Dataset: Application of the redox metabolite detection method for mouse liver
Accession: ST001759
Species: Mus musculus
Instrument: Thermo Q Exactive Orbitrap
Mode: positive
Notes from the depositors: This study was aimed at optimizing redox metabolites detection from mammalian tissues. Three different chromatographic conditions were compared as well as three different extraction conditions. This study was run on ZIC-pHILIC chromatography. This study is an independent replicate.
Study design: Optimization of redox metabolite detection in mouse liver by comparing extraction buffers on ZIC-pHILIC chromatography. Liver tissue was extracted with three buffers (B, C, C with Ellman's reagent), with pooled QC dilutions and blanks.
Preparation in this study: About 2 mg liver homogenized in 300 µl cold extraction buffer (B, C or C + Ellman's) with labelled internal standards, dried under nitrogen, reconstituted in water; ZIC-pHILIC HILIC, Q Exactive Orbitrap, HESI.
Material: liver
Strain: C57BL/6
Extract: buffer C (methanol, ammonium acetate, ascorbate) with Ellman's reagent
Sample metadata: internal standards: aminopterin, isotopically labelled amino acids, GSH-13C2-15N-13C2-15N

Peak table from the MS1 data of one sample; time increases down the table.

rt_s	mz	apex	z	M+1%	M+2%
1203	456.812	4.3e4	-	-	-
1203	324.859	3.9e4	-	-	-
1203	156.946	3.9e4	-	-	-
1203	390.831	3.2e4	-	-	-
1203	284.867	3.1e4	-	-	-
1203	302.902	3.1e4	-	-	-
1204	306.858	2.8e5	-	-	-
1204	372.830	1.8e5	-	-	-
1204	494.768	8.6e4	-	-	-
1204	218.896	6.3e4	-	-	-
1204	534.761	4.3e4	-	-	-
1204	406.805	3.3e4	-	-	-
1204	434.830	3.0e4	-	-	-
1204	146.165	2.8e4	-	-	-
1204	512.804	2.6e4	-	-	-
1204	220.133	2.5e4	-	-	-
1206	428.796	1.1e5	-	-	-
1206	510.742	8.0e4	-	-	-
1206	268.864	5.4e4	-	-	-
1206	616.706	3.9e4	-	-	-
1206	240.886	3.8e4	-	-	-
1206	550.734	3.6e4	-	-	-
1206	104.107	3.3e4	-	-	-
1206	340.833	2.9e4	-	-	-
1206	308.856	2.7e4	-	-	-
1207	322.832	2.6e5	-	-	-
1207	200.894	2.1e5	-	-	-
1207	388.804	1.4e5	-	-	-
1207	444.770	8.6e4	-	-	-
1207	366.822	5.0e4	-	-	-
1207	450.804	4.1e4	-	-	-
1207	324.830	3.9e4	-	-	-
1207	202.892	3.9e4	-	-	-
1207	488.760	3.8e4	-	-	-
1207	300.841	3.3e4	-	-	-
1207	197.017	2.9e4	-	-	-
1207	422.778	2.8e4	-	-	-
1207	141.051	2.5e4	-	-	-
1207	610.695	2.4e4	-	-	-
1209	284.837	8.1e4	-	-	-
1209	526.716	6.9e4	-	-	-
1209	460.745	5.6e4	-	-	-
1209	466.778	4.2e4	-	-	-
1209	462.742	3.3e4	-	-	-
1209	356.807	3.2e4	-	-	-
1209	566.734	3.2e4	-	-	-
1209	528.778	2.9e4	-	-	-
1209	178.903	2.5e4	-	-	-
1210	404.778	1.2e5	-	-	-
1210	382.796	7.7e4	-	-	-
1210	234.870	4.9e4	-	-	-
1210	406.775	4.4e4	-	-	-
1210	504.735	3.5e4	-	-	-
1210	344.840	3.4e4	-	-	-
1210	648.654	2.4e4	-	-	-
1212	338.806	1.9e5	-	-	-
1212	542.690	6.1e4	-	-	-
1212	340.804	5.8e4	-	-	-
1212	212.912	2.6e4	-	-	-
1212	161.905	2.5e4	-	-	-
1213	420.752	1.2e5	-	-	-
1213	260.857	5.4e4	-	-	-
1213	520.709	5.4e4	-	-	-
1213	544.753	5.1e4	-	-	-
1213	422.749	4.4e4	-	-	-
1213	98.984	4.1e4	-	-	-
1213	238.891	3.4e4	-	-	-
1213	544.688	2.9e4	-	-	-
1213	620.663	2.8e4	-	-	-
1215	558.664	5.4e4	-	-	-
1215	476.719	5.0e4	-	-	-
1215	478.716	3.6e4	-	-	-
1215	644.708	3.6e4	-	-	-
1215	682.662	3.3e4	-	-	-
1215	782.618	3.1e4	-	-	-
1215	537.680	3.0e4	-	-	-
1215	606.752	2.7e4	-	-	-
1215	744.663	2.7e4	-	-	-
1215	444.796	2.4e4	-	-	-
1216	784.618	2.8e4	-	-	-
1216	560.662	2.6e4	-	-	-
1218	438.723	5.6e4	-	-	-
1218	720.620	3.8e4	-	-	-
1218	376.803	3.2e4	-	-	-
1219	582.707	2.8e4	-	-	-
1219	882.574	2.6e4	-	-	-
1219	124.059	2.5e4	-	-	-
1221	498.726	8.1e4	-	-	-
1221	460.770	5.1e4	-	-	-
1221	838.546	2.8e4	-	-	-
1222	436.725	1.3e5	-	-	-
1222	356.778	7.6e4	-	-	-
1222	139.018	6.4e4	-	-	-
1222	698.637	5.1e4	-	-	-
1224	560.726	6.7e4	-	-	-
1224	660.682	6.1e4	-	-	-
1224	638.637	3.3e4	-	-	-
1224	774.547	3.0e4	-	-	-
1224	900.548	2.8e4	-	-	-
1224	758.570	2.5e4	-	-	-
1224	738.591	2.5e4	-	-	-
1225	354.780	2.1e5	-	-	-
1225	574.637	6.7e4	-	-	-
1225	598.682	5.9e4	1	37	-
1225	525.691	3.6e4	-	-	-
1225	562.724	3.5e4	-	-	-
1225	607.667	3.0e4	-	-	-
1227	536.683	7.1e4	-	-	-
1227	494.690	3.9e4	1	51	-
1228	492.692	5.8e4	-	-	-
1228	434.935	5.7e4	-	-	-
1228	454.697	5.1e4	-	-	-
1228	590.611	4.9e4	-	-	-
1228	736.594	4.4e4	-	-	-
1228	760.637	3.8e4	-	-	-
1228	178.880	3.7e4	-	-	-
1228	836.549	3.4e4	-	-	-
1228	776.611	3.3e4	-	-	-
1228	814.568	3.2e4	-	-	-
1228	854.521	2.8e4	-	-	-
1230	622.726	4.3e4	-	-	-
1230	898.548	3.2e4	-	-	-
1231	316.785	2.1e5	-	-	-
1231	376.788	1.6e5	-	-	-
1231	452.699	1.1e5	-	-	-
1231	476.744	9.0e4	-	-	-
1231	278.829	5.8e4	-	-	-
1231	714.611	5.4e4	-	-	-
1231	516.698	5.4e4	-	-	-
1231	678.654	4.9e4	-	-	-
1231	554.653	4.4e4	-	-	-
1231	478.742	4.3e4	-	-	-
1231	716.610	3.7e4	1	72	62
1231	500.724	3.5e4	-	-	-
1231	576.665	3.3e4	-	-	-
1231	700.636	3.2e4	-	-	-
1231	778.610	3.0e4	-	-	-
1231	510.664	2.9e4	-	-	-
1231	754.564	2.7e4	-	-	-
1231	762.635	2.6e4	-	-	-
1231	780.612	2.5e4	-	-	-
1233	370.754	2.3e5	-	-	-
1233	276.831	1.9e5	-	-	-
1233	372.752	1.0e5	-	-	-
1233	576.700	1.0e5	-	-	-
1233	676.655	6.4e4	-	-	-
1233	538.681	3.8e4	-	-	-
1233	414.006	3.8e4	-	-	-
1233	508.666	3.6e4	-	-	-
1233	338.832	3.6e4	-	-	-
1233	418.756	2.8e4	-	-	-
1233	852.521	2.8e4	-	-	-
1233	215.104	2.7e4	-	-	-
1234	416.742	8.3e4	-	-	-
1234	180.872	7.1e4	-	-	-
1234	552.656	6.4e4	-	-	-
1234	614.655	6.0e4	1	35	72
1234	592.609	4.6e4	-	-	-
1234	576.636	3.9e4	-	-	-
1234	800.591	3.3e4	-	-	-
1234	544.668	3.3e4	-	-	-
1234	173.058	3.0e4	-	-	-
1234	687.645	3.0e4	-	-	-
1234	657.645	2.8e4	-	-	-
1234	533.677	2.7e4	-	-	-
1234	245.978	2.7e4	-	-	-
1234	712.548	2.6e4	-	-	-
1234	788.601	2.5e4	-	-	-
1236	514.700	9.0e4	-	-	-
1236	138.920	8.0e4	-	-	-
1236	177.879	6.3e4	-	-	-
1236	752.567	3.5e4	-	-	-
1236	688.645	3.0e4	-	-	-
1236	654.609	2.8e4	-	-	-
1236	318.783	2.8e4	-	-	-
1237	232.842	2.8e5	-	-	-
1237	414.744	1.6e5	-	-	-
1237	96.928	1.6e5	-	-	-
1237	234.840	9.4e4	-	-	-
1237	545.667	4.4e4	-	-	-
1237	176.867	3.7e4	-	-	-
1237	816.566	2.8e4	-	-	-
1237	662.680	2.7e4	-	-	-
1237	438.788	2.7e4	-	-	-
1239	638.700	6.9e4	-	-	-
1239	378.785	5.6e4	-	-	-
1239	652.612	3.8e4	-	-	-
1239	707.623	2.9e4	-	-	-
1240	578.698	4.5e4	-	-	-
1240	640.698	3.4e4	-	-	-
1242	798.594	5.2e4	-	-	-
1242	586.658	2.6e4	-	-	-
1243	636.637	5.0e4	-	-	-
1243	757.602	3.1e4	-	-	-
1245	600.680	3.0e4	-	-	-
1248	398.770	1.0e5	-	-	-
1248	139.018	6.0e4	-	-	-
